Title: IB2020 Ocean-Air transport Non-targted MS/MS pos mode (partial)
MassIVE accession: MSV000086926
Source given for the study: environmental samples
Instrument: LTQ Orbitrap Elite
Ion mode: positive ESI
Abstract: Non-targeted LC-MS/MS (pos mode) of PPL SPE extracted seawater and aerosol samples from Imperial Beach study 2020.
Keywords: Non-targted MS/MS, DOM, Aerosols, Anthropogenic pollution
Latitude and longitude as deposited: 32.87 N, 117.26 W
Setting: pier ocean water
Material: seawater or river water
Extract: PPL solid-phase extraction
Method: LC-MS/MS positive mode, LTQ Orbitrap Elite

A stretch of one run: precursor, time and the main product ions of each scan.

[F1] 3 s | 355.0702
x <- c(73.0467, 91.0568, 114.0734, 118.0518, 268.9767, 285.0086, 286.9872, 303.0197, 328.0878, 355.0686)
rel <- c(10, 100, 8, 5, 44, 90, 18, 46, 5, 89)

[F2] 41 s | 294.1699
x <- c(234.0780, 234.1145, 248.0931, 248.1299, 276.0823, 276.1201, 276.1979, 277.0845, 277.1188, 294.1710)
rel <- c(1, 1, 1, 1, 1, 1, 1, 1, 1, 100)

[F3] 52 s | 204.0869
x <- c(84.0439, 126.0545, 128.0700, 138.0546, 144.0649, 158.0816, 162.0765, 176.0711, 187.0866, 204.0834)
rel <- c(21, 100, 5, 8, 6, 3, 4, 4, 5, 60)

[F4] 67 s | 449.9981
x <- c(59.0600, 188.0705, 220.0417, 221.0497, 264.0309, 265.0394, 404.1466, 432.0930, 432.1385, 449.9987)
rel <- c(21, 5, 7, 62, 10, 100, 5, 5, 7, 23)

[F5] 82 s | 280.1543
x <- c(120.0810, 212.0923, 218.0814, 234.0746, 234.1115, 236.0913, 262.0687, 262.1047, 263.0977, 280.1553)
rel <- c(1, 1, 1, 1, 1, 1, 2, 3, 1, 100)

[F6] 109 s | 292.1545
x <- c(221.0915, 246.0729, 246.1090, 264.1251, 274.0670, 274.1041, 274.1431, 275.1046, 275.1396, 292.1552)
rel <- c(1, 1, 1, 1, 2, 3, 5, 1, 1, 100)

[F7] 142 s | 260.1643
x <- c(96.0800, 162.0910, 214.0858, 232.0600, 232.0961, 242.0443, 242.0784, 242.1184, 242.1708, 260.1633)
rel <- c(1, 1, 1, 1, 2, 1, 1, 1, 1, 100)

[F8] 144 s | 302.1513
x <- c(156.1009, 242.1377, 256.0596, 256.0972, 258.1495, 260.0929, 266.1015, 274.1055, 284.1121, 302.1483)
rel <- c(1, 1, 1, 1, 1, 1, 1, 3, 2, 100)

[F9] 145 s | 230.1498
x <- c(166.0863, 170.1172, 184.0960, 198.1487, 202.0853, 202.1208, 212.0925, 230.1502)
rel <- c(1, 1, 1, 1, 2, 1, 1, 100)

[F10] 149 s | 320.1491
x <- c(168.1016, 230.1236, 230.1535, 248.1280, 258.1484, 274.1049, 276.1588, 302.1146, 302.1427, 320.1504)
rel <- c(1, 1, 20, 1, 14, 1, 10, 7, 2, 100)

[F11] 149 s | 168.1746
x <- c(168.0668, 168.0804, 168.1012, 168.1743)
rel <- c(17, 15, 4, 100)

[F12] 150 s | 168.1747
x <- c(168.0664, 168.0798, 168.1011, 168.1742)
rel <- c(11, 14, 4, 100)
